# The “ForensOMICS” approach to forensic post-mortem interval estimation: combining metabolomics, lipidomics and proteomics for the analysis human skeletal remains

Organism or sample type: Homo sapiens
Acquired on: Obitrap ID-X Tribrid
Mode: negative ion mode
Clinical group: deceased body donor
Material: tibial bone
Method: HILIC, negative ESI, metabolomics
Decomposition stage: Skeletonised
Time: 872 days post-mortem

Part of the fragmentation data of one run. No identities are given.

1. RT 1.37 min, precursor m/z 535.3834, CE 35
- S [30-100%]: 75.879 77.021 89.024 90.010 100.933 158.975 256.283 467.065

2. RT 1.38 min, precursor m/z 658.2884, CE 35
- S [30-100%]: 480.296 612.392
- M [10-30%]: 375.237 462.285
- W [0-10%]: 100.933 269.013 461.440 656.631

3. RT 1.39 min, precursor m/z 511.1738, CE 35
- S [30-100%]: 102.956 238.930 333.072 465.170
- M [10-30%]: 112.985 121.093 123.066 163.065 225.076 300.884 315.062 395.669 472.289

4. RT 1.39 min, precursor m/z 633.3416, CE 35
- S [30-100%]: 84.022 89.088 152.127 262.317 306.962

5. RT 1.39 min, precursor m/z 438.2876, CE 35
- S [30-100%]: 67.083 132.842 232.956 331.278

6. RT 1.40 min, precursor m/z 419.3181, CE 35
- S [30-100%]: 89.024
- M [10-30%]: 148.956 249.125 293.240 357.281 375.274
- W [0-10%]: 101.922 217.120

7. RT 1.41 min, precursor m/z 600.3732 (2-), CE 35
- S [30-100%]: 147.310 147.319 173.409
- M [10-30%]: 147.284 147.291 147.300 147.328 147.456 160.883 167.589 234.270 289.985 338.577 393.672 508.326 554.367 568.086 969.741

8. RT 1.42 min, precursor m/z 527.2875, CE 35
- S [30-100%]: 186.928 254.916 322.902 391.233 481.282
- M [10-30%]: 140.998 186.937 233.015 340.101

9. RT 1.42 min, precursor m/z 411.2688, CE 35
- S [30-100%]: 92.069 138.092 142.114 227.110 229.829 243.732 298.809 346.862 380.055

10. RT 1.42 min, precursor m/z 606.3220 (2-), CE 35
- S [30-100%]: 147.310 147.320 173.405
- M [10-30%]: 147.292 147.301 147.328 147.338 147.442 172.237 205.027 218.779 228.561 323.694 330.913 337.670 340.552 480.296 675.723

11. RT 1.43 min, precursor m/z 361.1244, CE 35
- S [30-100%]: 61.988
- W [0-10%]: 67.029 67.896 69.002 124.884 251.839

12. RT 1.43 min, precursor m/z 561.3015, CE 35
- S [30-100%]: 158.141 292.931 293.934 336.260 355.947 443.873 524.470

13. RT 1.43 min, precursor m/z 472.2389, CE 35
- S [30-100%]: 69.087 139.007 305.004 317.698

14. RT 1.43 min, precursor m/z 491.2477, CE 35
- S [30-100%]: 100.933 115.920 158.975
- M [10-30%]: 445.351
- W [0-10%]: 80.022 193.871 195.141 224.968 352.035 370.893

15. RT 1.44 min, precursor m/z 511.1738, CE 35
- S [30-100%]: 333.072 465.169
- M [10-30%]: 102.956 184.041 315.062 460.254
- W [0-10%]: 210.911 333.302

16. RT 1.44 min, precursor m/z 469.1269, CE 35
- S [30-100%]: 315.061 333.072 423.121
- M [10-30%]: 106.914 112.985 118.979 163.192

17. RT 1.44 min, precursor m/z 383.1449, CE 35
- S [30-100%]: 68.020 72.080 84.009 84.048 194.115

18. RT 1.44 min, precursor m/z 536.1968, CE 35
- S [30-100%]: 225.999 358.096 490.192
- M [10-30%]: 72.003 112.141 209.114 507.909

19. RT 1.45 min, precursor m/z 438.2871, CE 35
- S [30-100%]: 193.979 255.845 285.352 366.295 392.665

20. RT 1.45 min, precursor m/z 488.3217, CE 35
- S [30-100%]: 79.978 93.026 165.949 186.241 218.820 255.078 373.821 417.819

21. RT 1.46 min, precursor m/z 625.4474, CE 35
- S [30-100%]: 221.153 236.104 293.174 315.061 447.158
- M [10-30%]: 166.810 538.455 579.253 590.146

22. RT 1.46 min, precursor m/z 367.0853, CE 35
- S [30-100%]: 81.107 125.093 139.071 240.168 295.101 367.086

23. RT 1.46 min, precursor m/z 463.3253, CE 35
- S [30-100%]: 212.115 212.951 313.246 357.264 389.767 455.555

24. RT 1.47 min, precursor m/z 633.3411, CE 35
- S [30-100%]: 82.008 95.090 292.143 308.687

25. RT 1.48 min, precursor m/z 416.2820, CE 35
- S [30-100%]: 70.989 84.008 101.856 120.871 207.987 214.192 251.831 340.736

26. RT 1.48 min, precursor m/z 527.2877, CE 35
- S [30-100%]: 254.916 391.233 481.282
- M [10-30%]: 186.928 322.903
- W [0-10%]: 151.091 419.749

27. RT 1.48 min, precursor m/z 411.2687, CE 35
- S [30-100%]: 76.073 78.918 96.866 218.194 260.899 295.367 296.223

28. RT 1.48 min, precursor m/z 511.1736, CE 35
- S [30-100%]: 315.061 333.072 465.168
- M [10-30%]: 102.956 177.040 228.014
- W [0-10%]: 74.075 144.046 238.929

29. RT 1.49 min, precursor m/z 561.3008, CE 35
- S [30-100%]: 177.816 260.963 313.973 330.778 416.118 514.427

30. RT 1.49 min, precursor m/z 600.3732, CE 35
- S [30-100%]: 173.408
- M [10-30%]: 75.799 98.497 104.292 106.423 480.294 488.643 554.366
- W [0-10%]: 93.641 107.113

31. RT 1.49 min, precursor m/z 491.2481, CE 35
- S [30-100%]: 100.933 115.920 158.975 331.266
- M [10-30%]: 380.080 419.147 445.352

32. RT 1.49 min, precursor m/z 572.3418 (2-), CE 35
- S [30-100%]: 147.311 173.406 480.296 526.336
- M [10-30%]: 147.283 147.292 147.301 147.320 147.330 147.338 208.185 223.438 234.493 401.852 439.073 508.329 606.347 784.099

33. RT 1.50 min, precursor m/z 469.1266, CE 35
- S [30-100%]: 173.408 333.072 423.122
- M [10-30%]: 84.333 116.228 215.588 218.383 268.688 365.772 367.466

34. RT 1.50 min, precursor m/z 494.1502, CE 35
- S [30-100%]: 69.040 79.958 84.899 140.135 194.839 225.999 251.753 254.855 316.049 358.096 448.145

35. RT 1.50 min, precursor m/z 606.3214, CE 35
- S [30-100%]: 116.020 125.917 127.862 182.142 275.907 462.923 462.961 467.308

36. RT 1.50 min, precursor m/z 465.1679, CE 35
- S [30-100%]: 75.893 91.859 153.813 222.745 246.919 267.292 403.370 431.964

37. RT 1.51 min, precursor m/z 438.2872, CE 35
- S [30-100%]: 146.809 147.178 177.882 218.823 285.248

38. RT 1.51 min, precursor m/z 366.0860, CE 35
- S [30-100%]: 69.938 83.916 92.922 100.914 122.144 155.001 202.024 222.080 259.014 322.097 336.272

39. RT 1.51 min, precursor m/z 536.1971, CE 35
- S [30-100%]: 95.129 97.105 237.123 261.746 290.134 358.095 490.192 533.403

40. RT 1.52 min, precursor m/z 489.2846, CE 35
- S [30-100%]: 68.995 112.985
- W [0-10%]: 200.030 295.296

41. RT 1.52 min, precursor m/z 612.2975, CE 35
- S [30-100%]: 112.985
- W [0-10%]: 96.079 102.067 147.893 162.175 180.871 208.000 212.080 237.982

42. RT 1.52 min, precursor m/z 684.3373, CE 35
- S [30-100%]: 112.985 173.404
- W [0-10%]: 107.269 139.252 174.684 185.477 356.623

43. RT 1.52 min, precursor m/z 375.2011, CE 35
- S [30-100%]: 79.957 112.985 125.096 125.135 183.138 187.097 375.203

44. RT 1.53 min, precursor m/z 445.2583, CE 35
- S [30-100%]: 68.995 112.985

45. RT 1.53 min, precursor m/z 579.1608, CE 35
- S [30-100%]: 112.985
- M [10-30%]: 75.939 123.924 188.135 351.084 363.972

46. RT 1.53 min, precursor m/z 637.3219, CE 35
- S [30-100%]: 112.985
- M [10-30%]: 88.097 177.106 346.386 365.008 400.923 402.842 450.183

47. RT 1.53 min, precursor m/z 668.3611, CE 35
- S [30-100%]: 112.985 202.845 284.061 579.605 605.074 648.099
- M [10-30%]: 148.921 153.193 157.890 341.714 351.302 354.986 479.892

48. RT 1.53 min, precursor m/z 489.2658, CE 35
- S [30-100%]: 68.995 112.985

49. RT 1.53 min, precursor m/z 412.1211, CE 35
- S [30-100%]: 68.995 112.985

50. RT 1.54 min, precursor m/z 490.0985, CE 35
- S [30-100%]: 68.995 112.985
- W [0-10%]: 76.984 84.936 113.988 123.967 132.154 149.169 278.217 306.219 366.167 406.781 467.096

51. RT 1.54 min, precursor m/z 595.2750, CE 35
- S [30-100%]: 112.985 173.404
- W [0-10%]: 83.644 85.379 109.599 157.179 170.622

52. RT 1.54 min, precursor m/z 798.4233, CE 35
- S [30-100%]: 112.985 123.859 125.167 158.141 230.253 321.201 355.420 452.772 494.425 716.081

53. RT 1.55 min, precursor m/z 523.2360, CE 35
- S [30-100%]: 112.985 303.068 409.220
- M [10-30%]: 231.262 305.785 367.268 441.880 515.916

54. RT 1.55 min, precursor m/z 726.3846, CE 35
- S [30-100%]: 112.986
- M [10-30%]: 94.925 137.114 257.779 269.948 280.098 324.305 580.447 636.156

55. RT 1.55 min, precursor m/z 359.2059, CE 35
- S [30-100%]: 68.995 112.985 125.097 187.097
- M [10-30%]: 145.086 171.102 199.133 201.112 217.107 225.112 359.207
- W [0-10%]: 80.037 97.986 166.935 243.122 245.138 254.985 297.205

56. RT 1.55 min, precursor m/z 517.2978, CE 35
- S [30-100%]: 112.985
- W [0-10%]: 87.989 113.988 125.121 166.150 249.904

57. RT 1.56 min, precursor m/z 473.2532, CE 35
- S [30-100%]: 112.985
- M [10-30%]: 68.995 359.206
- W [0-10%]: 86.903 105.910 106.101 170.066 174.115 187.097 217.108 232.251 339.225 402.458

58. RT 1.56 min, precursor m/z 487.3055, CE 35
- S [30-100%]: 68.995 112.985
- W [0-10%]: 120.938 173.207 248.911 255.061 266.246 442.073 459.822

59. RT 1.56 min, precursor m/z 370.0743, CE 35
- S [30-100%]: 68.995 112.985
- M [10-30%]: 173.409
- W [0-10%]: 69.164 71.557 72.162 80.409 88.611 103.823 130.525 167.351 173.400 179.663 261.104

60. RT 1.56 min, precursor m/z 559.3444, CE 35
- S [30-100%]: 112.985
- W [0-10%]: 180.166 181.107 246.216 250.309 470.709

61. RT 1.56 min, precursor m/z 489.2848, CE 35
- S [30-100%]: 68.995 112.985

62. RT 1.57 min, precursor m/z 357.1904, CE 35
- S [30-100%]: 68.995 112.985
- M [10-30%]: 243.123
- W [0-10%]: 146.056 157.054 171.101 187.097 295.190 339.179 345.681 357.190

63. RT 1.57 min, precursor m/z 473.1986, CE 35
- S [30-100%]: 112.985
- M [10-30%]: 68.995 359.206
- W [0-10%]: 115.089 187.097 211.902 243.122 304.197 425.864 439.436

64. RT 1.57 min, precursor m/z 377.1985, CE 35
- S [30-100%]: 377.199
- M [10-30%]: 96.959 112.985 297.242
- W [0-10%]: 80.965 128.003 218.986 270.783 309.982 370.454

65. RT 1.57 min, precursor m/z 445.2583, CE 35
- S [30-100%]: 68.995 112.985

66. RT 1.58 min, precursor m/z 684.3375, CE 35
- S [30-100%]: 112.985
- W [0-10%]: 89.889 93.912 103.063 340.318 409.177 456.977 527.528 586.682

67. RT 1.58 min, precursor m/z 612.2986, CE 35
- S [30-100%]: 112.985
- W [0-10%]: 87.957 158.818 448.857 455.459 492.307

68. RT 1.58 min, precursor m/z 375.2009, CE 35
- S [30-100%]: 68.995 112.985 187.097
- M [10-30%]: 63.962 79.957 96.959 108.976 125.096 171.102 197.117 261.134 284.685 295.227 375.205

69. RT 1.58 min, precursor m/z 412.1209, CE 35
- S [30-100%]: 68.995 112.985

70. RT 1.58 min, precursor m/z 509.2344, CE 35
- S [30-100%]: 112.985 395.242 509.233
- M [10-30%]: 114.067 282.267

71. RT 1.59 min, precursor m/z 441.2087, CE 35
- S [30-100%]: 68.995 112.985
- W [0-10%]: 87.092 107.078 171.102 366.728

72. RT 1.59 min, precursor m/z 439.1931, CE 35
- S [30-100%]: 68.995 112.985
- W [0-10%]: 78.951 112.874 211.133 237.085 325.201 358.977

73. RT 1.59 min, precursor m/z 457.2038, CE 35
- S [30-100%]: 68.995 112.985
- W [0-10%]: 111.085 130.143 187.775 213.752 343.212 457.206

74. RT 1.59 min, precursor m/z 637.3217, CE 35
- S [30-100%]: 112.985
- M [10-30%]: 393.471
- W [0-10%]: 115.009 302.965 478.668 537.181
